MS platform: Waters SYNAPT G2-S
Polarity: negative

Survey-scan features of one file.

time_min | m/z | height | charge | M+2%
5.63 | 237.043 | 1.6e2 | - | -
5.63 | 151.048 | 1.5e2 | - | -
5.68 | 229.146 | 1.8e2 | - | -
5.68 | 323.157 | 1.7e2 | - | -
5.68 | 395.155 | 1.5e2 | - | -
5.73 | 253.144 | 2.5e2 | - | -
5.73 | 381.099 | 2.0e2 | - | -
5.73 | 299.146 | 1.8e2 | - | -
5.73 | 251.095 | 1.6e2 | - | -
5.73 | 181.058 | 1.5e2 | - | -
5.73 | 266.004 | 1.5e2 | - | -
5.73 | 257.211 | 1.5e2 | - | -
5.73 | 415.299 | 1.5e2 | - | -
5.78 | 576.118 | 2.8e2 | 1 | -
5.78 | 113.937 | 2.6e2 | - | -
5.78 | 185.015 | 2.3e2 | - | -
5.78 | 411.202 | 2.1e2 | - | -
5.78 | 514.296 | 2.0e2 | - | -
5.78 | 440.165 | 2.0e2 | - | -
5.78 | 239.095 | 1.6e2 | - | -
5.78 | 267.196 | 1.5e2 | - | -
5.78 | 206.013 | 1.5e2 | - | -
5.86 | 279.230 | 2.5e2 | - | -
5.86 | 489.276 | 1.7e2 | - | -
5.86 | 251.165 | 1.6e2 | - | -
5.86 | 337.159 | 1.6e2 | - | -
5.86 | 327.256 | 1.5e2 | - | -
5.86 | 738.423 | 1.4e2 | - | -
5.86 | 154.022 | 1.3e2 | - | -
5.86 | 254.916 | 1.2e2 | - | -
5.91 | 425.345 | 2.6e2 | - | -
5.91 | 236.910 | 2.3e2 | - | -
5.91 | 238.074 | 2.3e2 | - | -
5.91 | 166.933 | 1.7e2 | - | -
5.91 | 161.901 | 1.6e2 | - | -
5.91 | 189.063 | 1.6e2 | - | -
5.91 | 144.990 | 1.5e2 | - | -
5.91 | 210.081 | 1.5e2 | - | -
5.91 | 134.056 | 1.5e2 | - | -
5.91 | 347.108 | 1.3e2 | - | -
